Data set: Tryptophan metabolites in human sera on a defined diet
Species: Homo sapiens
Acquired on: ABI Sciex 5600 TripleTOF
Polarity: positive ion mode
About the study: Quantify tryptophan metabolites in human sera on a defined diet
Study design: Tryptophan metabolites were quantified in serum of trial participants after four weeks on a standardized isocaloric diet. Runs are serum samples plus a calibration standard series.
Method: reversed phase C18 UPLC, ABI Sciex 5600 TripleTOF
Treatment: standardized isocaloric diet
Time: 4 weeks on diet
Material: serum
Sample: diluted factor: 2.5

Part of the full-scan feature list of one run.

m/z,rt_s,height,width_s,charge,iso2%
357.343,807,4.2e3,39,-,-
382.317,807,3.7e3,9,-,-
270.272,807,3.2e3,9,-,-
429.425,807,3.0e3,11,1,-
331.301,807,2.9e3,14,-,-
292.257,807,2.9e3,9,-,-
294.275,807,2.9e3,11,1,-
316.260,807,2.7e3,11,-,-
410.306,807,2.4e3,14,2,-
443.348,807,1.2e3,11,2,-
451.859,807,1.1e3,14,2,-
429.844,807,1.1e3,9,2,-
432.321,810,2.3e3,14,2,-
334.274,810,2.0e3,18,1,-
271.236,812,5.7e3,9,1,-
413.186,812,2.9e3,9,1,-
351.204,812,2.1e3,9,1,-
253.221,812,1.9e3,7,-,-
452.332,812,1.3e3,14,-,-
388.291,812,1.2e3,14,2,-
494.383,814,6.4e4,7,1,-
485.369,814,5.4e4,7,1,6
280.294,814,3.5e4,21,1,-
320.292,814,1.6e4,25,1,3
263.266,814,5.1e3,18,1,-
307.298,814,3.2e3,16,1,-
315.251,814,3.1e3,16,-,-
245.253,814,1.8e3,9,1,-
229.168,814,1.5e3,12,-,-
411.320,817,4.8e3,9,1,81
432.362,819,2.7e3,7,1,-
337.294,819,1.4e3,9,-,-
472.371,819,1.2e3,16,2,-
269.242,819,1.2e3,14,-,-
339.254,819,9.1e2,12,-,-
450.354,821,1.3e3,14,2,-
480.885,821,1.3e3,11,2,-
214.202,821,1.2e3,9,1,-
458.868,821,1.1e3,11,2,-
453.336,821,9.8e2,18,-,-
482.382,823,2.6e4,9,-,-
228.220,823,3.7e3,11,1,-
408.357,823,1.7e3,16,-,-
244.217,823,1.6e3,14,1,-
226.204,823,1.1e3,11,-,-
439.331,826,3.0e3,14,2,-
257.254,826,2.8e3,18,-,-
461.347,826,2.7e3,11,2,-
428.337,826,1.2e3,14,2,-
436.852,826,1.1e3,14,2,-
478.351,828,3.1e4,14,-,-
499.387,828,3.2e3,11,-,-
291.680,828,1.0e3,14,-,-
296.292,830,1.7e4,16,-,-
279.679,830,2.6e3,9,-,-
60.048,830,1.9e3,159,-,-
186.167,830,9.6e2,9,-,-
336.289,833,5.6e3,9,1,-
489.399,833,2.5e3,9,-,-
429.299,833,2.2e3,9,-,-
417.315,833,2.0e3,14,2,-
255.260,833,1.4e3,9,-,-
395.299,833,1.3e3,12,2,-
324.252,833,1.1e3,14,-,-
471.346,835,1.0e3,11,3,-
496.398,837,1.3e5,7,1,9
277.246,837,2.6e3,9,-,-
318.277,840,1.1e4,16,1,-
490.372,840,5.4e3,9,2,-
297.295,840,3.9e3,25,-,-
487.893,840,2.4e3,12,2,-
479.380,840,2.2e3,9,2,-
279.263,840,1.7e3,30,1,-
239.190,840,1.1e3,16,-,-
425.337,840,1.1e3,14,-,-
468.356,842,5.6e3,11,2,-
465.877,842,2.1e3,11,2,-
235.194,842,1.5e3,12,1,-
241.205,842,8.9e2,16,-,-
451.285,844,7.4e3,7,1,-
429.300,844,6.2e3,7,1,-
427.318,844,2.2e3,11,1,-
457.362,844,2.0e3,11,2,-
435.347,844,1.2e3,9,-,-
443.860,844,9.5e2,16,2,-
446.340,846,2.9e3,11,2,-
496.398,849,1.3e5,9,-,-
497.401,849,1.0e5,7,1,7
494.827,849,4.6e3,11,-,-
454.346,849,4.2e3,7,-,-
478.386,849,2.4e3,9,-,-
267.677,851,1.5e3,7,-,-
476.353,853,2.2e3,11,-,-
424.324,853,1.5e3,12,2,-
365.178,853,1.5e3,11,-,-
432.322,853,1.5e3,11,-,-
465.301,856,9.3e3,7,-,-
281.279,856,2.7e3,14,1,-
401.334,856,1.9e3,12,1,-
445.368,856,1.7e3,9,-,-
402.308,856,9.4e2,11,2,-
320.293,858,1.1e4,11,1,-
299.312,858,1.7e3,11,-,-
350.271,858,1.0e3,21,-,-
335.164,860,1.1e4,9,-,-
313.180,860,2.5e3,9,-,-
205.108,860,2.4e3,9,-,-
149.038,860,1.7e3,9,-,-
494.902,860,1.4e3,16,2,-
497.883,863,1.8e3,11,1,-
486.387,863,1.5e3,14,2,-
485.370,863,1.1e3,7,-,-
219.197,863,1.0e3,9,1,-
315.252,863,9.5e2,16,-,-
480.369,865,1.2e4,9,1,-
438.349,865,2.3e3,9,1,-
284.326,867,6.8e4,14,1,3
298.307,867,1.3e4,14,1,-
481.405,867,3.3e3,11,-,-
475.364,867,2.1e3,16,2,-
482.419,869,2.1e4,11,-,-
465.301,869,4.0e3,11,-,-
447.400,869,1.4e3,11,-,-
443.318,869,1.4e3,18,-,-
449.343,869,1.3e3,21,-,-
393.270,869,1.1e3,16,-,-
320.292,872,1.5e4,14,-,-
280.295,872,9.5e3,14,1,-
301.175,872,4.2e3,9,1,-
308.330,872,3.9e3,16,1,-
348.327,872,1.9e3,18,-,-
263.265,872,1.8e3,14,1,-
149.037,872,1.5e3,9,-,-
463.288,872,1.4e3,7,-,-
283.273,874,1.3e3,9,-,-
297.276,874,1.1e3,9,-,-
443.237,874,9.3e2,9,-,-
413.315,876,4.7e3,28,1,-
257.275,876,2.7e3,12,1,-
479.319,879,1.0e4,9,-,-
457.335,879,4.1e3,9,-,-
474.362,879,1.9e3,16,-,-
395.266,879,1.6e3,12,1,26
364.325,879,1.3e3,16,1,-
465.340,879,1.1e3,9,-,-
228.220,881,1.5e3,11,-,-
352.286,883,1.6e4,9,-,-
214.202,883,5.4e3,7,1,-
212.186,883,3.4e3,7,-,-
350.271,883,1.6e3,9,-,-
464.369,883,1.4e3,14,1,-
197.173,883,1.2e3,7,-,-
195.158,883,1.2e3,7,-,-
177.144,883,1.0e3,7,-,-
485.369,883,1.0e3,18,-,-
200.184,886,4.0e3,7,-,-
183.156,886,1.6e3,7,-,-
254.239,886,9.3e2,11,-,-
479.319,888,1.2e4,7,1,7
457.334,888,7.6e3,7,1,-
228.256,892,8.1e3,7,-,-
324.326,892,1.9e3,18,1,-
346.311,892,1.5e3,21,-,-
214.202,895,4.0e4,9,-,-
230.199,895,1.6e4,9,-,-
197.173,895,8.9e3,9,-,-
207.180,895,7.5e3,11,-,-
236.187,895,6.9e3,14,-,-
213.171,895,4.9e3,14,-,-
252.183,895,4.0e3,11,-,-
179.160,895,4.0e3,14,-,-
149.146,895,2.5e3,9,-,-
167.158,895,2.0e3,9,-,-
159.131,895,1.3e3,14,-,-
235.179,895,1.3e3,14,-,-
206.172,895,1.2e3,9,-,-
451.218,897,8.0e3,9,1,-
473.202,897,2.9e3,9,-,-
352.285,899,2.8e4,12,1,3
172.150,899,1.6e4,9,-,-
170.134,899,1.4e4,9,-,-
155.121,899,1.2e4,9,-,-
153.105,899,1.0e4,9,-,-
109.110,899,7.3e3,9,-,-
135.093,899,7.1e3,9,-,-
200.185,899,6.9e3,9,-,-
306.275,899,5.2e3,12,1,-
165.129,899,5.2e3,7,-,-
312.288,899,3.2e3,9,1,-
125.107,899,2.9e3,9,-,-
183.156,899,2.8e3,9,-,-
107.094,899,2.3e3,16,-,-
375.365,899,1.5e3,12,1,-
222.169,899,1.3e3,7,-,-
93.077,899,1.1e3,14,-,-
91.061,899,1.0e3,12,-,-
195.138,899,9.1e2,7,-,-
324.326,902,9.9e2,9,-,-
410.811,904,1.4e3,53,-,-
478.385,904,1.3e3,32,-,-
